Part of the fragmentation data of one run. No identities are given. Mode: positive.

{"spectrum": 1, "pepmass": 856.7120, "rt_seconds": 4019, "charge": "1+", "msms": [[184.002,100],[185.038,20],[715.812,15],[537.589,9],[838.961,6]]}

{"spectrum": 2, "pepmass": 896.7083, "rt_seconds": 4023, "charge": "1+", "msms": [[183.962,100],[799.739,25],[492.531,23],[689.713,21],[837.652,20],[809.686,18],[711.663,17],[878.996,15],[490.301,15],[836.873,13],[880.903,13],[849.539,12],[877.928,11],[208.027,11],[811.702,10],[597.430,9],[616.429,9],[491.478,9],[620.780,9],[815.217,8],[634.589,7],[640.341,7],[589.372,6],[641.713,6],[489.227,6],[462.413,6],[632.438,5],[599.709,5],[612.697,5],[853.681,5],[630.270,5],[851.764,4],[735.705,4],[522.286,4],[586.558,4],[794.377,4]]}

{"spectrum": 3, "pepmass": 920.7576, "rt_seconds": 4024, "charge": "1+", "msms": [[861.681,100],[639.486,38],[860.851,32],[737.703,22],[902.653,21],[901.968,17],[904.197,15],[903.563,15],[857.425,14],[735.765,13],[611.779,12],[668.599,12],[885.059,12],[520.613,11],[557.413,11],[905.508,11],[847.069,9],[667.622,9],[604.463,9],[669.474,9],[787.684,8],[345.247,8],[442.385,8],[739.157,8],[876.448,7],[538.388,7],[699.894,7],[297.238,6],[797.717,6],[774.733,6],[794.861,6],[573.384,6],[628.534,6],[561.546,6],[882.325,6],[816.407,6]]}

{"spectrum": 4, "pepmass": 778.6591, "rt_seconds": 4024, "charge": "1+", "msms": [[654.752,100],[184.040,86],[185.060,22],[760.698,16],[186.101,7],[735.604,6],[387.354,6],[761.759,6],[392.213,5],[747.212,5],[743.712,5]]}

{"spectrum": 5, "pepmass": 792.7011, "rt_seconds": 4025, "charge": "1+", "msms": [[775.781,100],[792.690,99],[603.620,63],[493.515,56],[733.536,51],[492.412,47],[668.639,44],[494.525,33],[495.422,25],[602.630,25],[757.584,24],[536.612,20],[774.821,20],[184.057,18],[491.461,17],[646.669,16],[549.485,16],[520.498,15],[631.587,14],[575.689,14],[521.629,13],[607.500,11],[630.673,11],[592.704,10],[605.660,9],[519.408,9],[612.678,8],[574.480,8],[601.672,8],[547.568,8],[467.367,8],[465.412,7],[694.596,7],[669.611,6],[566.716,6],[590.637,6]]}

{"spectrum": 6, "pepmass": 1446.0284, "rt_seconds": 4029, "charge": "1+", "msms": [[843.752,100],[873.494,88],[1428.146,88],[871.653,82],[884.685,45],[840.598,42],[847.524,39],[1386.364,39],[809.113,38],[850.596,37],[598.447,34],[899.767,34],[1417.178,34],[851.725,32],[1428.845,30],[841.763,30],[1385.117,29],[1089.708,28],[1126.387,27],[1416.416,27],[1392.861,26],[835.566,26],[867.575,25],[795.952,25],[1387.001,24],[919.855,24],[832.260,24],[509.458,24],[440.343,23],[1374.066,23],[885.805,23],[1401.401,23],[297.156,23],[855.188,23],[592.861,22],[813.731,22]]}

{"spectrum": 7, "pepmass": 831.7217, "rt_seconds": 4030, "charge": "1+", "msms": [[691.788,100],[184.034,56],[814.762,15],[576.607,14],[815.684,11],[773.645,10],[647.675,9],[772.682,8],[691.005,8],[185.084,8],[604.579,7],[186.120,7],[649.584,6],[575.547,6],[578.944,5],[745.316,5],[355.127,4],[464.390,4]]}

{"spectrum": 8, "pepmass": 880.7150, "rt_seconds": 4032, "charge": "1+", "msms": [[184.009,100],[821.688,24],[837.772,18],[739.812,13],[820.818,6],[614.597,5],[697.713,4]]}

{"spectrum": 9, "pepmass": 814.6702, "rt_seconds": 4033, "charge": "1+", "msms": [[183.994,100],[797.738,32],[392.367,12],[476.419,12],[477.458,12],[393.315,11],[364.339,7],[184.955,5],[424.417,4]]}

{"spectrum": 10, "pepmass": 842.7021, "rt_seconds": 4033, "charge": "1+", "msms": [[184.071,100],[825.200,15],[783.760,12],[723.723,8],[563.511,8],[660.693,7],[784.780,7],[833.081,7],[574.370,7],[545.628,6],[601.676,6],[460.273,6],[586.612,5],[782.648,5],[474.495,5],[831.289,5],[465.381,5],[701.851,5],[551.602,4]]}

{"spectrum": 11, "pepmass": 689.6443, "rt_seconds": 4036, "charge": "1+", "msms": [[377.390,100],[433.438,42],[378.386,18],[359.422,16],[349.359,15],[239.197,11],[434.504,10],[615.726,9],[405.476,8],[265.252,4],[240.254,4]]}

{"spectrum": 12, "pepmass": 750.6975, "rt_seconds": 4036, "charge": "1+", "msms": [[184.073,100],[185.077,26],[186.077,11],[387.289,5]]}

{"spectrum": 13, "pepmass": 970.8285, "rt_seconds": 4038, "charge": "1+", "msms": [[952.984,100],[951.884,82],[787.830,50],[942.117,41],[671.698,36],[808.885,30],[913.863,28],[669.676,25],[813.883,24],[938.388,23],[859.794,23],[297.162,19],[915.006,18],[690.486,17],[881.765,17],[883.471,17],[907.915,17],[953.647,16],[941.006,16],[714.953,16],[590.777,15],[620.323,15],[696.810,14],[797.607,13],[956.558,13],[660.479,13],[963.174,12],[420.279,12],[916.843,12],[910.384,11],[796.967,11],[689.848,11],[602.370,10],[819.523,9],[573.588,9],[646.659,9]]}

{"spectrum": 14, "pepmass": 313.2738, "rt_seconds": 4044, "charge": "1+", "msms": [[313.277,100],[257.235,66],[239.193,53],[81.108,8],[123.065,8],[137.098,8],[295.246,6],[221.235,6],[111.144,5],[165.161,5],[151.190,4],[125.150,4],[139.185,3],[253.177,3]]}

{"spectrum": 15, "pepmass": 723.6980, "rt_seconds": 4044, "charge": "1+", "msms": [[625.609,100],[599.466,44],[395.437,36],[704.865,34],[345.370,32],[667.686,28],[327.232,28],[688.738,26],[289.206,24],[522.364,23],[600.442,20],[441.304,20],[578.155,17],[184.228,11]]}

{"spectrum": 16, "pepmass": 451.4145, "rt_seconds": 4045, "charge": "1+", "msms": [[377.389,100],[433.499,22],[307.320,14],[289.220,10],[149.103,5],[135.164,5],[415.397,4],[185.126,4],[181.207,4]]}

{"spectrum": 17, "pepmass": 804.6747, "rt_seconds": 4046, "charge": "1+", "msms": [[184.047,100],[185.098,35],[787.037,19],[745.811,8],[543.083,8],[505.469,6],[186.136,6],[681.717,6],[501.524,6],[520.644,5],[523.577,5],[596.624,4]]}

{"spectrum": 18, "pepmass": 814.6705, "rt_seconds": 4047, "msms": [[814.660,100],[795.859,23],[796.875,11],[667.016,10],[696.521,9],[582.510,9],[805.376,7],[551.265,7],[602.469,6],[588.752,6],[538.470,5],[253.112,4],[185.192,4],[583.155,4],[427.507,4],[522.600,4],[423.880,3],[726.738,3],[673.626,3],[392.365,3],[756.672,3],[425.373,3],[585.824,2],[380.032,2],[184.205,1]]}

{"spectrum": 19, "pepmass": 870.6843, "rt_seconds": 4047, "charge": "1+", "msms": [[184.008,100],[462.273,23],[558.224,15],[811.678,14],[746.753,10],[461.333,9],[492.513,8],[852.984,8],[523.636,7],[490.488,7],[852.194,7],[464.395,6],[614.472,6],[783.643,5],[184.916,5],[531.429,5],[606.505,4],[574.442,4],[551.902,4],[573.496,4]]}

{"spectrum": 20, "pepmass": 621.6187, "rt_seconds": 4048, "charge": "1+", "msms": [[365.434,100],[309.327,73],[297.326,61],[239.263,41],[281.285,40],[155.108,35],[169.131,35],[225.139,29],[197.223,26],[183.203,26],[211.249,25],[141.062,24],[253.213,21],[613.143,18],[603.744,14],[509.557,14],[604.775,12],[353.266,11],[381.443,10],[127.125,10],[267.270,10],[355.303,7],[337.400,7],[529.563,7],[565.518,6],[291.344,6],[179.164,6],[263.309,6],[235.253,6],[283.304,6],[307.757,5],[113.144,4],[563.790,4],[369.286,4]]}

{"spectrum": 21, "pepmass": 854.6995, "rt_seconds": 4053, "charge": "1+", "msms": [[184.039,100],[185.009,14]]}

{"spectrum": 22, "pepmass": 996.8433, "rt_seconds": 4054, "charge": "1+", "msms": [[537.578,100],[978.938,40],[555.633,34],[313.253,32],[425.322,18],[563.654,17],[936.699,16],[961.834,16],[658.646,16],[937.682,14],[979.909,13],[737.694,13],[978.134,12],[295.045,11],[369.117,10],[371.111,10],[221.096,9],[603.563,9],[589.712,9],[535.567,9],[714.530,8],[909.725,6],[281.021,6],[581.609,6],[311.064,6],[370.203,5],[935.403,5],[745.667,5],[339.387,5],[902.460,5],[407.262,5],[630.599,5],[969.900,5],[938.764,4],[847.103,4],[605.580,4]]}

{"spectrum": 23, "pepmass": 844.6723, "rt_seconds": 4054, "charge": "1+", "msms": [[184.081,100],[785.759,22],[185.049,15],[826.935,14],[720.543,12],[826.126,9],[490.488,9],[799.645,9],[462.262,8],[586.750,7],[827.895,7],[686.097,6],[503.265,6],[835.205,6],[734.692,5],[532.600,5],[540.661,5],[589.598,5],[562.789,4],[812.778,4],[565.534,4],[818.931,4],[789.699,4],[460.326,4],[730.933,4]]}

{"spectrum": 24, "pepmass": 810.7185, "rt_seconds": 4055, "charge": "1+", "msms": [[184.073,100],[146.982,31],[264.268,19],[627.529,11],[207.997,11],[605.538,9],[120.966,5]]}

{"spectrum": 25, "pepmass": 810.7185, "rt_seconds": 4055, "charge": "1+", "msms": [[751.677,100],[630.668,60],[648.717,43],[752.575,20],[625.806,18],[784.472,18],[563.650,17],[502.504,15],[792.937,14],[264.313,13],[768.976,12],[526.464,11],[632.698,11],[793.823,10],[477.323,8],[767.549,7],[618.853,7],[603.195,7],[528.378,7],[532.560,6],[627.633,6],[551.636,6],[802.389,6],[755.735,5],[581.494,5],[543.503,5],[464.429,5],[655.205,5],[610.578,5],[184.082,5],[629.718,4]]}

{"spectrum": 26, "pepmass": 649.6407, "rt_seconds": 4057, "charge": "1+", "msms": [[392.416,100],[393.441,84],[374.392,47],[391.430,37],[373.415,22],[631.718,8],[248.214,7],[262.298,6],[276.337,6],[298.324,6],[149.128,5],[135.091,5],[247.267,5]]}

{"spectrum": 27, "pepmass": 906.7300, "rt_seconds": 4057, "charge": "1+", "msms": [[184.012,100],[847.764,43],[863.630,18],[723.634,12],[846.648,11],[592.584,6],[888.998,6],[185.003,5],[283.252,4],[848.828,4]]}

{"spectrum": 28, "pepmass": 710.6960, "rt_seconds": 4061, "msms": [[692.756,100],[693.631,54],[692.107,28],[665.689,28],[675.736,23],[650.526,23],[652.570,19],[674.675,18],[669.168,16],[393.418,15],[647.844,12],[439.471,12],[586.628,12],[651.609,12],[424.461,11],[426.457,11],[472.398,11],[564.550,10],[623.698,10],[454.407,10],[437.493,9],[521.527,8],[549.797,8],[664.669,7],[595.128,7],[301.324,6],[667.545,6],[509.395,6],[411.430,6],[599.892,5],[694.589,5],[666.537,5],[360.966,5],[467.413,5],[457.336,5],[566.742,5]]}

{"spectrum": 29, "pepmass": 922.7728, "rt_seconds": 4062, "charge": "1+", "msms": [[904.981,100],[866.192,81],[600.462,79],[862.973,57],[906.954,57],[639.883,57],[503.254,45],[905.916,44],[645.765,38],[879.822,37],[820.911,32],[863.732,32],[652.544,31],[345.362,30],[573.459,30],[586.840,29],[641.533,29],[904.225,29],[663.624,29],[667.602,27],[659.172,27],[685.373,27],[887.260,25],[536.706,24],[893.047,23],[492.527,21],[910.245,21],[657.510,21],[349.231,20],[787.758,19],[770.744,19],[402.363,19],[824.926,19],[571.525,18],[644.074,18],[281.035,18]]}

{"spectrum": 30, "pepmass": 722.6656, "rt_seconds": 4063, "msms": [[184.073,100],[185.077,27],[186.077,13]]}

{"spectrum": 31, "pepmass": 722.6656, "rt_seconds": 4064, "msms": [[705.635,100],[184.075,65],[704.851,49],[185.101,22],[679.436,20],[186.055,14],[466.419,13],[484.440,12],[425.446,12],[662.558,10],[364.308,7],[703.796,7],[596.573,7],[598.672,6],[664.561,6],[581.476,6],[327.306,5],[380.192,5],[451.429,4]]}

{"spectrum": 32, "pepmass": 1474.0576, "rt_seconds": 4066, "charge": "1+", "msms": [[899.713,100],[871.549,87],[874.501,74],[873.487,73],[900.634,45],[601.530,44],[875.521,44],[876.631,40],[854.638,29],[872.706,26],[602.659,22],[857.477,20],[600.723,20],[1346.604,17],[1060.809,16],[1211.658,15],[882.544,15],[858.849,15],[1377.409,15],[599.791,12],[1254.994,12],[1421.734,12],[740.929,12],[1011.866,12],[1439.533,11],[1105.828,11],[969.214,11],[829.756,10],[1194.071,10],[1438.093,10],[508.344,9],[879.366,9],[1456.071,9],[1015.480,8],[926.690,8],[575.573,8]]}

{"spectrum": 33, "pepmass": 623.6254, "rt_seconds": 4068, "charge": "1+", "msms": [[605.591,100],[367.450,57],[366.436,53],[155.134,43],[348.280,37],[298.321,35],[567.472,32],[240.293,31],[309.324,29],[212.215,28],[310.349,28],[349.291,25],[606.593,22],[170.217,21],[311.261,19],[141.149,18],[184.098,17],[347.358,17],[254.198,16],[225.164,16],[169.090,14],[253.316,13],[563.434,13],[365.309,12],[113.134,12],[282.273,12],[281.237,11],[579.277,11],[255.321,10],[198.221,10],[142.066,9],[258.315,9],[413.400,9],[369.381,8],[213.217,8],[587.452,8]]}

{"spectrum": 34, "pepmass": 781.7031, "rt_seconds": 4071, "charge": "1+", "msms": [[723.716,100],[722.600,97],[763.806,77],[553.439,53],[662.584,49],[657.727,46],[725.580,44],[755.459,37],[727.420,37],[585.760,36],[393.299,35],[539.463,35],[510.185,33],[683.872,31],[468.337,31],[639.601,30],[543.457,28],[489.359,28],[497.347,26],[508.336,26],[606.172,24],[598.877,23],[479.540,22],[751.859,21],[481.385,20],[339.200,20],[413.350,19],[732.775,19],[571.189,18],[549.500,18],[538.177,17],[635.566,16],[341.215,16],[738.790,15],[749.482,14],[600.289,14]]}

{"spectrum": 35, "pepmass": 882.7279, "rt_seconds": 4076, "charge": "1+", "msms": [[184.024,100],[823.702,31],[864.829,10],[615.650,10],[185.012,9],[599.891,8],[873.490,8],[839.904,8],[476.831,6],[822.549,6],[866.328,6],[742.144,6],[541.401,6],[689.786,5],[797.689,5],[507.381,5],[549.759,5],[676.469,5],[868.721,4]]}

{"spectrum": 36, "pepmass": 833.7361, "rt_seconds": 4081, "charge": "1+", "msms": [[184.073,100],[185.076,34],[186.077,30],[747.491,5]]}

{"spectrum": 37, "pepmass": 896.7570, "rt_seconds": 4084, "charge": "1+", "msms": [[879.826,100],[184.044,71],[837.663,50],[577.629,48],[711.767,37],[878.955,34],[599.631,20],[453.468,20],[695.661,20],[467.477,19],[809.676,17],[551.565,16],[549.518,16],[593.529,15],[689.565,14],[836.719,13],[492.497,13],[451.464,12],[597.713,12],[740.761,11],[548.602,11],[601.586,11],[425.444,10],[602.577,10],[598.723,8],[574.546,7],[751.638,7],[706.668,7],[713.779,7],[464.329,7],[439.474,6],[625.610,6],[469.490,6],[600.655,6],[575.532,6],[860.718,6]]}

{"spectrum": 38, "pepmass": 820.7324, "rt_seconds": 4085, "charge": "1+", "msms": [[549.523,100],[803.774,89],[548.545,86],[521.509,38],[520.522,33],[577.578,32],[547.472,31],[576.585,26],[575.530,21],[603.659,17],[519.571,14],[551.616,14],[550.597,13],[522.497,12],[523.484,12],[696.868,11],[574.589,11],[761.684,9],[602.577,8],[802.837,7],[674.666,6],[785.823,6],[184.143,4]]}

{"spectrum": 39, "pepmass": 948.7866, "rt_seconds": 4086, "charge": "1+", "msms": [[493.372,100],[930.954,87],[889.602,83],[888.776,82],[601.631,69],[509.389,69],[669.655,59],[789.757,56],[491.421,51],[761.714,43],[930.047,38],[461.463,37],[490.506,36],[765.670,31],[910.816,30],[617.630,29],[914.666,24],[507.389,24],[605.481,23],[574.542,23],[603.680,20],[577.506,19],[790.740,19],[931.813,19],[890.384,18],[746.676,18],[505.529,18],[786.088,18],[888.146,17],[886.244,17],[942.365,17],[665.481,17],[602.925,16],[763.915,16],[675.468,16],[533.375,16]]}

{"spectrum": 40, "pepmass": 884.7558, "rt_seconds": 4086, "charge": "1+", "msms": [[537.543,100],[565.579,57],[184.072,43],[453.334,30],[867.932,25],[601.596,25],[866.986,24],[629.588,23],[842.814,22],[657.833,21],[656.713,20],[603.585,19],[743.782,18],[439.386,18],[694.777,17],[631.695,17],[464.503,17],[701.849,17],[551.798,16],[824.804,15],[572.635,14],[599.493,14],[826.973,14],[575.517,13],[589.624,12],[557.415,12],[683.838,12],[699.372,11],[396.383,11],[825.627,11],[437.326,11],[308.053,10],[847.592,10],[441.213,10],[538.181,10],[566.648,10]]}

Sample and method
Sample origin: Homo sapiens
MS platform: LTQ Orbitrap Velos
Preparation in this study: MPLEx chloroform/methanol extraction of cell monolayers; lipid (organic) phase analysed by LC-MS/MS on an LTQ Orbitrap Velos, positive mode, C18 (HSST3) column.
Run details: method: lipidomics LC-MS/MS, positive mode, C18 column, LTQ Orbitrap Velos; extract: MPLEx chloroform/methanol, organic phase (lipids); strain: Calu-3; material: cultured lung cells, lipid extract; treatment: mock infection; time: 36 h
Project: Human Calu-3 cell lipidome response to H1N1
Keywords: omics, lipidomics, H7N9
MassIVE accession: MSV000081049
